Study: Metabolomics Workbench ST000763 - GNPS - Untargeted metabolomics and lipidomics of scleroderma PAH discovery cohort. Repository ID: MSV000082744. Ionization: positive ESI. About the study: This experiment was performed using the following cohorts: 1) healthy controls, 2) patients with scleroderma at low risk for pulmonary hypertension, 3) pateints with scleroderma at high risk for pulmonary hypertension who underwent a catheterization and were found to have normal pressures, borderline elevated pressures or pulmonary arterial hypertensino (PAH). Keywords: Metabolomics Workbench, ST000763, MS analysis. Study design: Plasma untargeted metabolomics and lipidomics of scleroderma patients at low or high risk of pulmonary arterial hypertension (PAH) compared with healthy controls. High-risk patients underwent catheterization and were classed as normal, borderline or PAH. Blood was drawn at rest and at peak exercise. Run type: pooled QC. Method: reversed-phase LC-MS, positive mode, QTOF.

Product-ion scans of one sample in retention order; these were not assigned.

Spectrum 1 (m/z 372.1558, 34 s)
m/z	100.1127	129.0510	135.0778	148.0488	148.0858	165.0757	176.0810	237.1094	299.1508	330.1295	337.2503	337.2635	355.1115	355.2007	355.2474	372.1584
INTENSITY	0.8	0.8	0.8	12.6	3.6	1.5	22.4	1.8	2.1	2.8	0.8	1.2	3.6	1.1	1.4	100.0

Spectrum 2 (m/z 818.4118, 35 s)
m/z	119.0851	281.1374	387.1799	404.2068	415.2118	432.2384	818.4115
INTENSITY	10.9	6.0	26.1	14.7	100.0	48.3	25.2

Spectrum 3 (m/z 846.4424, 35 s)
m/z	119.0850	135.0801	281.1384	295.1179	397.2014	415.2103	432.2370	846.4410
INTENSITY	14.4	6.3	14.7	5.0	5.2	100.0	49.7	17.1

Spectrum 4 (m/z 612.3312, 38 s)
m/z	91.0565	181.1002	198.1269	198.1542	222.9622	415.2220	453.1593	514.1719	552.1402	612.3372
INTENSITY	5.4	4.1	80.7	12.0	4.1	4.4	3.8	2.5	35.4	100.0

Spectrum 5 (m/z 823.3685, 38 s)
m/z	409.1604	437.1926	823.3741
INTENSITY	11.1	100.0	31.1

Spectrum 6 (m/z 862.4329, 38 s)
m/z	119.0860	281.1379	297.1333	415.2106	431.2045	432.2385	437.2008	448.2326	862.4393
INTENSITY	9.2	3.1	12.3	100.0	20.1	47.4	3.6	14.7	33.2

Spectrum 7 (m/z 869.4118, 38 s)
m/z	453.1666	454.1705	455.1674
INTENSITY	47.0	68.2	100.0

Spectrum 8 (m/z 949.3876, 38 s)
m/z	437.1970	453.1681	475.1353	475.1569	535.1617	867.3850	889.3079	889.3495
INTENSITY	5.1	100.0	3.9	3.3	68.0	6.5	6.5	27.8

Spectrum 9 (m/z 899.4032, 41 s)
m/z	437.1911	453.1673	485.1672	485.3180	513.1793	839.3392
INTENSITY	10.2	100.0	95.6	8.8	14.3	21.0

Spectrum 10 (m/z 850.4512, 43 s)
m/z	119.0854	120.0884	415.2095	416.2145	417.2166	418.2195	419.2219	432.2357	433.2428	434.2449	435.1752	435.2442	436.1805	436.2465	437.1927	438.1949	453.1604	850.4513
INTENSITY	20.2	9.0	35.6	74.9	100.0	72.9	30.9	7.0	31.6	39.3	31.2	30.9	26.9	11.8	54.9	40.3	8.0	61.6

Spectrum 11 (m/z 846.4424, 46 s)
m/z	119.0855	135.0803	281.1383	397.2011	415.2102	432.2372	846.4405
INTENSITY	11.0	4.1	10.9	3.0	100.0	25.2	11.6

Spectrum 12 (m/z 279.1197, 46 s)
m/z	98.9760	111.0440	128.0636	133.0653	149.0220	158.9970	159.0324	173.0494	196.0945	196.9180	201.0455	205.0862	219.0164	219.0574	219.0926	237.1195
INTENSITY	100.0	4.7	3.5	8.3	56.4	64.3	61.1	7.4	3.3	3.6	58.0	9.0	9.3	23.2	13.2	3.0

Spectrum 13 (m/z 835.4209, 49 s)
m/z	421.2189	437.1938	835.4225
INTENSITY	100.0	12.9	50.8

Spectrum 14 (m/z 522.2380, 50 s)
m/z	260.9917	337.0257	393.0858	437.1923	449.1493	505.2158	522.2394
INTENSITY	4.8	9.4	39.4	3.6	100.0	10.7	18.5

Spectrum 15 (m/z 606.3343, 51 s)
m/z	100.1122	331.1278	387.1938	395.1015	433.1530	451.1638	550.2678	606.3314
INTENSITY	4.3	2.1	3.0	4.5	2.5	44.5	21.7	100.0

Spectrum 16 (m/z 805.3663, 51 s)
m/z	391.1835	421.2209	437.1932	805.3676
INTENSITY	15.8	3.2	100.0	38.3

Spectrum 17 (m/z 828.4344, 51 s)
m/z	119.0850	263.1282	397.2007	414.2280	415.2116	432.2366	460.2703	828.4346
INTENSITY	12.3	14.5	85.8	100.0	24.4	8.8	14.2	29.3

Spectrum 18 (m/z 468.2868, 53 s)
m/z	83.0871	100.1127	184.0723	239.1471	279.2363	283.1715	331.1298	395.0994	397.3151	414.3450	415.3218	427.1458	432.3559	433.3259	433.3569	451.1645	451.3488	468.2874
INTENSITY	1.7	25.4	11.5	3.9	1.3	3.2	2.6	4.8	1.2	2.6	1.9	1.4	3.1	3.5	2.1	11.9	5.4	100.0

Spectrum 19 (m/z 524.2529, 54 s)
m/z	331.1304	377.0919	387.1944	395.1014	433.1530	451.1638	507.2268	524.2551
INTENSITY	12.0	5.7	7.5	21.2	7.6	100.0	7.6	15.1

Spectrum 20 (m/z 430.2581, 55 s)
m/z	88.1120	119.0841	133.0645	251.1283	263.1268	279.1222	385.2046	413.1974	430.2577
INTENSITY	5.3	3.7	100.0	86.0	5.0	17.3	14.8	30.9	76.9

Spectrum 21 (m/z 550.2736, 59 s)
m/z	100.1134	105.0698	119.0490	265.1069	393.0892	399.1781	449.1370	449.1536	477.1782	494.1975	497.3631	505.2290	515.3760	533.2121	533.2502	533.3737	533.3958	550.2779
INTENSITY	3.7	4.6	3.1	6.6	4.7	8.2	4.2	3.3	5.7	12.5	3.3	14.7	18.3	4.8	4.1	3.2	6.0	100.0

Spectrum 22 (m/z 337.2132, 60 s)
m/z	119.0867	133.0660	144.0941	157.0958	159.1154	187.1078	216.9507	236.1392	238.1257	238.1502	251.1622	254.1452	254.1868	276.9475	279.0909	295.1625	319.2578	337.2127
INTENSITY	7.2	22.7	5.1	5.2	11.3	10.4	6.4	4.4	3.8	5.1	8.5	5.3	4.0	4.1	4.5	6.4	5.9	100.0

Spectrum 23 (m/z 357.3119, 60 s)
m/z	59.0628	88.1159	100.1154	119.0852	129.0674	130.0725	185.1364	214.9577	227.0470	228.0522	255.9678	283.1118	284.1134	296.9538	340.1784	340.2902	357.3075
INTENSITY	100.0	6.4	4.7	5.9	3.7	3.1	3.2	4.4	6.3	16.1	5.7	11.9	24.6	8.2	32.3	5.5	88.9

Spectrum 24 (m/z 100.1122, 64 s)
m/z	53.0416	55.0578	83.0875	100.1140
INTENSITY	3.7	100.0	67.1	60.0

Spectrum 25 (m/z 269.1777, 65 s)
m/z	80.9746	82.9785	98.9846	100.9884	137.1306	155.0438	156.0505	157.0505	209.1185	211.1088	212.1116	213.1127	269.1780
INTENSITY	7.3	5.6	92.5	100.0	3.1	8.4	13.6	29.6	5.5	4.3	6.8	23.8	74.9

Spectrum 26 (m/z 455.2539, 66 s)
m/z	59.0630	100.1143	391.3574	395.1494	455.2523
INTENSITY	38.7	1.3	1.3	1.2	100.0

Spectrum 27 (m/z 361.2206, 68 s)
m/z	59.0620	98.9770	100.1121	105.0357	111.0067	129.0174	139.0022	163.0749	164.0812	185.0803	240.9870	259.1514	262.1474	276.1480	278.1625	301.0457	301.1418	344.1476
INTENSITY	6.0	11.0	5.2	6.6	6.2	41.5	16.6	18.2	21.4	59.4	100.0	54.6	8.4	4.3	9.7	43.6	45.4	7.2

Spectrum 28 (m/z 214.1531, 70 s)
m/z	70.0661	85.0415	112.9650	113.0352	127.0860	130.1036	155.0837	172.1477	197.1284	197.1623	214.1537
INTENSITY	3.6	19.7	7.5	58.5	40.7	8.1	37.0	8.6	94.0	4.6	100.0

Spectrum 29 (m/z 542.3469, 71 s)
m/z	83.0878	100.1130	133.0640	146.9811	177.1255	231.1017	233.1174	249.1124	291.1595	309.1709	337.2765	371.2264	383.1866	425.2316	483.2471	524.3322	525.1813	542.3398
INTENSITY	1.4	16.3	7.5	2.5	1.7	7.4	1.8	16.7	4.2	6.2	2.3	2.7	0.9	3.4	11.4	1.5	5.3	100.0

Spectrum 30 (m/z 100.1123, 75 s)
m/z	53.0406	55.0579	83.0876	100.1142
INTENSITY	4.5	100.0	71.8	58.9

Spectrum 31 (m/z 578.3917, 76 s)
m/z	184.0729	502.3298	520.3386	578.3911
INTENSITY	13.3	6.6	100.0	14.4

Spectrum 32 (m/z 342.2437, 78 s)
m/z	88.0835	88.1126	98.9771	100.1149	119.0886	133.0666	153.0650	175.1088	197.0901	240.9874	282.0101	282.9767	297.1934	301.0760	301.1454	307.2603	325.2771	342.2388
INTENSITY	4.9	4.2	3.0	10.6	4.7	7.3	3.7	8.8	4.2	11.5	5.0	3.7	9.6	3.9	7.7	15.0	11.4	100.0

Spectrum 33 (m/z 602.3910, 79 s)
m/z	184.0732	526.3271	544.3398	602.3890
INTENSITY	9.6	5.6	100.0	13.7

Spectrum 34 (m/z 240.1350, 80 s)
m/z	84.0805	85.0412	115.0169	127.0877	128.0552	138.9697	139.0546	149.0243	155.0858	158.0120	164.0882	180.9783	181.0916	195.1268	198.0995	223.1157	223.1629	240.1376
INTENSITY	3.2	22.6	2.0	65.1	2.8	2.9	2.9	2.2	2.3	2.3	3.9	10.9	4.1	7.2	6.9	14.6	3.6	100.0

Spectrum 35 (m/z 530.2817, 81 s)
m/z	88.0745	88.1137	100.1128	103.0385	203.1816	269.2277	281.2485	299.2589	317.2678	389.2675	431.1745	471.2497	477.3926	479.1806	495.3965	502.3393	513.4139	530.2832
INTENSITY	1.3	1.6	20.4	1.4	1.3	1.8	4.1	1.8	3.3	28.2	5.8	2.6	2.4	3.2	2.2	1.6	2.8	100.0

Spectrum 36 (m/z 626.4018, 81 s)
m/z	113.0968	184.0722	415.2157	461.2046	510.2932	514.2993	526.2928	527.2879	527.3196	544.3222	545.4462	550.3380	564.2863	566.2963	568.3371	591.4565	609.4816	626.4011
INTENSITY	16.5	7.0	3.1	15.5	5.6	5.6	5.0	7.8	6.0	6.8	4.7	3.3	5.9	12.7	69.6	16.2	11.1	100.0

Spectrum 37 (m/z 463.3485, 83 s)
m/z	59.0633	60.0625	60.0831	89.0594	133.0828	177.1111	223.1638	239.1580	257.0518	309.1784	362.2248	370.7333	403.2025	428.3069	445.2359	445.3477	446.1342	446.3325
INTENSITY	41.0	17.8	28.3	14.2	30.8	27.8	11.4	42.0	10.9	11.9	57.7	100.0	27.3	10.6	14.3	10.8	10.8	43.1

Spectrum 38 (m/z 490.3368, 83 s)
m/z	59.0630	88.0770	88.1133
INTENSITY	4.2	21.1	100.0

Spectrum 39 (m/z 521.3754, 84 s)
m/z	86.0972	104.1074	105.1108	124.9997	184.0731	185.0763	338.2762	444.2608	503.3340	504.2526
INTENSITY	4.1	22.0	6.2	6.6	100.0	30.5	4.9	3.0	59.7	3.1

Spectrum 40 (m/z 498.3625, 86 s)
m/z	86.0973	100.1137	124.9983	127.0037	171.1185	184.0734	185.0765	186.0789	327.1991	372.9682	399.2110	399.2518	417.3786	463.3727	480.3391	481.3739
INTENSITY	3.1	13.5	5.2	3.1	9.0	100.0	51.3	34.2	8.1	6.9	3.0	12.8	4.8	5.8	18.3	17.6

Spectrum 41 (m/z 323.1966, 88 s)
m/z	84.0841	127.0864	151.0968	159.0330	179.1483	192.9668	196.1067	222.1281	224.0909	237.1741	240.1583	262.9813	280.1208	281.1919	282.1392	282.1492	293.1585	323.1955
INTENSITY	3.3	5.3	2.7	2.4	2.6	2.7	2.7	5.7	2.2	3.0	6.0	7.3	2.4	2.4	12.5	2.4	3.3	100.0

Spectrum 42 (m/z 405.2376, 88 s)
m/z	129.0175	130.0221	131.0218	139.0029	140.0054	141.0072	157.0125	159.0167	185.0805	186.0836	187.0854	219.0372	261.1604	275.1010	330.1594	331.1656	363.2302	405.2394
INTENSITY	50.4	22.6	25.0	27.7	14.8	13.7	20.3	16.8	51.2	48.6	38.1	16.5	26.9	26.7	20.9	58.5	30.2	100.0

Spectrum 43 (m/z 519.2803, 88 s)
m/z	146.9814	253.0719	313.2743	314.2786	446.1878	459.2450	460.2504	501.3899	502.2469
INTENSITY	7.1	3.3	3.0	8.7	7.7	6.9	36.3	3.4	100.0

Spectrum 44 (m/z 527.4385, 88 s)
m/z	59.0626	100.1127	219.1708	328.1917	425.1535	425.2216	426.2164	467.1378	468.2589	468.2815	486.2815	491.2989	492.4133	527.4411
INTENSITY	25.7	1.2	2.2	1.5	1.0	2.3	1.3	1.1	2.0	1.8	0.8	0.8	3.5	100.0

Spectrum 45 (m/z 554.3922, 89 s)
m/z	184.0730	478.3285	496.3394	554.3940
INTENSITY	25.8	4.8	100.0	11.3

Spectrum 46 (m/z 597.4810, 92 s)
m/z	59.0634	104.1094	184.0746	185.0752	186.0785	334.1737	479.3447	481.2628	496.3388	497.3449	498.3462	518.3145	518.3421	535.2887	537.2970	561.4882	579.4197	597.4764
INTENSITY	10.8	7.0	9.7	2.1	1.7	1.7	1.6	1.7	50.6	22.9	33.3	2.0	3.5	10.3	3.0	2.7	3.3	100.0

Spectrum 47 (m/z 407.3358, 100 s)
m/z	83.0864	84.0825	89.0641	100.1175	133.0810	149.0242	155.0105	175.0805	239.1517	247.1270	265.1153	306.1380	308.1428	308.2672	347.2046	371.3076	389.3462	407.3408
INTENSITY	7.2	19.3	7.4	7.9	15.1	22.4	14.7	10.4	100.0	16.5	17.1	41.3	29.9	6.9	41.6	15.2	15.5	77.1

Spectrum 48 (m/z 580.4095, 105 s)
m/z	184.0728	504.3448	522.3546	580.4081
INTENSITY	11.3	6.8	100.0	18.7

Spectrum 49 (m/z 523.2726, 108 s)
m/z	86.0973	104.1081	105.1112	125.0007	184.0738	185.0767	340.2952	505.3489	523.2652
INTENSITY	4.2	21.4	6.3	5.9	100.0	28.9	5.9	59.8	4.8

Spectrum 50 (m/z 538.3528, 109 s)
m/z	100.1134	259.0150	305.1748	391.3571	436.1801	437.1732	439.2519	465.1805	467.3895	478.1857	480.3473	485.3963	503.4090	521.1838	521.2471	521.4208	532.3341	538.3516
INTENSITY	28.8	38.3	11.2	10.7	7.8	12.8	35.4	30.9	9.7	29.5	64.1	17.6	53.7	9.1	12.8	50.3	9.4	100.0

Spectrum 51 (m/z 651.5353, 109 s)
m/z	59.0624	184.0671	185.0766	325.2156	349.2013	349.2166	385.2797	550.3614	588.4453	591.4792	595.2714	616.4730	651.5347
INTENSITY	10.0	0.5	0.7	0.7	0.7	1.2	0.8	0.9	1.3	1.3	0.6	1.3	100.0

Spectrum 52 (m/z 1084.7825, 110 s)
m/z	485.2620	544.3365	1084.7749
INTENSITY	4.5	100.0	56.8

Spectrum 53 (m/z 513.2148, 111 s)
m/z	457.1519	513.2135
INTENSITY	100.0	42.7

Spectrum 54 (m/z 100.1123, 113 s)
m/z	53.0418	55.0580	83.0877	100.1139
INTENSITY	4.2	100.0	72.0	57.3

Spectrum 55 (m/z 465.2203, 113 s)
m/z	117.0084	119.0847	195.0402	197.0716	213.0521	220.1254	223.1485	235.1468	237.1623	259.0127	281.1079	299.1195	313.1386	331.1454	405.1812	409.1313	447.1868	448.3515
INTENSITY	4.7	9.1	7.3	6.6	23.7	32.7	10.8	100.0	28.8	32.7	9.6	5.2	10.4	53.1	5.6	5.2	6.5	13.1

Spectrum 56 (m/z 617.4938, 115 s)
m/z	100.1135	101.1120	119.0848	133.0863	134.0868	135.0875	177.1129	416.2581	417.2584	418.2589	473.2661	518.2650	532.3353	558.1665	599.4611	600.4149	600.4589	615.5188
INTENSITY	22.4	12.3	14.5	12.6	8.6	7.9	8.7	10.8	46.9	41.2	31.3	47.0	100.0	32.4	20.7	7.8	11.3	10.4

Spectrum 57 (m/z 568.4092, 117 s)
m/z	184.0734	492.3455	510.3561	568.4111
INTENSITY	11.6	7.3	100.0	14.4

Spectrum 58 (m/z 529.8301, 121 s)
m/z	104.1059	105.1101	179.1140	184.0742	240.1020	327.2841	328.1995	328.3001	329.2013	330.2048	445.2175	446.2068	489.2344	492.2830	492.3451	493.3445	500.2958	529.8293
INTENSITY	8.8	1.2	1.7	1.4	2.0	3.0	2.5	2.7	4.8	4.8	2.1	3.2	5.0	3.4	7.8	9.8	3.1	100.0

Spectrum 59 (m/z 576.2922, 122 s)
m/z	88.1134	119.0861	133.0650	235.1479	263.1292	307.1163	397.2023	411.1817	433.1548	531.2758
INTENSITY	9.9	43.6	10.9	3.2	19.1	5.8	19.6	10.6	3.9	100.0

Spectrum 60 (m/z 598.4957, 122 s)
m/z	104.1069	184.0707	184.0820	435.2419	493.3509	499.3179	510.3637	511.3601	532.3421	538.2914	538.3494	545.4657	562.4913	563.4498	580.3688	580.4834	581.4447	598.4891
INTENSITY	6.4	14.0	6.8	27.3	8.4	7.6	24.6	100.0	6.9	15.8	9.7	6.0	7.3	9.1	7.7	9.1	8.2	29.4
